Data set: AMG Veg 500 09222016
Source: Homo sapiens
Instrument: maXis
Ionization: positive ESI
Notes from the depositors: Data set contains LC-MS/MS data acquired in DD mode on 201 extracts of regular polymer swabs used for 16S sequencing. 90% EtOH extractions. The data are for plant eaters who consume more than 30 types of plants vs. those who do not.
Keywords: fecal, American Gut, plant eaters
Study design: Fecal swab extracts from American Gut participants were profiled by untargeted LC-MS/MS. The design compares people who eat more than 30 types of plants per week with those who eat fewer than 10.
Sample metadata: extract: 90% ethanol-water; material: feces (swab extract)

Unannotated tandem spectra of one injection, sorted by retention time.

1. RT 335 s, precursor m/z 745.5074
745.508 100
743.498 1
742.563 1
741.554 1
463.256 1
310.285 2
309.279 1
283.261 1
133.087 1
81.071 1

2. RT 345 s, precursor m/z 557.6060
557.607 100
555.648 2
554.589 2
500.584 3
499.574 7
319.271 9
275.232 3
121.153 3
89.098 4
81.104 2

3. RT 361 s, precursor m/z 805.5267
805.526 100
803.514 20
802.587 2
748.529 2
747.526 5
539.263 2
495.242 3
437.236 2
312.297 3
311.294 4

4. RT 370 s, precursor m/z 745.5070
745.508 100
742.570 2
682.520 2
313.302 2
312.297 11
311.294 30
228.203 1
227.200 4
171.139 3
89.059 2

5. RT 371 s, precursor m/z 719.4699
719.469 48
717.476 100
227.200 10
171.137 8

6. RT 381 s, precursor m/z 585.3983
585.399 100
583.423 1
528.393 3
527.392 9
320.140 2
319.136 19
311.295 1
301.128 1
275.107 2
227.204 1

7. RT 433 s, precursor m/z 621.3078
621.307 100
562.289 11
561.287 34
461.228 20
460.223 15
447.218 11
446.208 10
445.200 11
283.264 11
143.106 16

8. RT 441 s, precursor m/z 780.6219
780.621 100
368.366 3
367.357 5
311.293 4
283.261 3
255.231 8
228.204 6
227.200 42
199.168 9
171.139 3

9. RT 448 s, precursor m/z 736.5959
736.594 100
367.357 3
312.297 2
311.294 3
283.263 3
228.205 4
227.200 46
175.132 2
143.105 3
117.091 3

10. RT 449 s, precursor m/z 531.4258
256.234 15
255.230 100
228.203 9
227.202 53
200.172 9
199.168 35
172.140 10
171.138 53

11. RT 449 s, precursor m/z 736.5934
736.595 100
312.305 3
311.294 8
283.266 2
255.231 6
228.203 6
227.200 37
199.169 5
143.106 5
117.089 6

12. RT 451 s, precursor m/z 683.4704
683.470 100
680.585 3
458.284 10
457.278 34
413.247 3
369.224 5
311.293 12
275.107 3
227.205 8
157.084 3
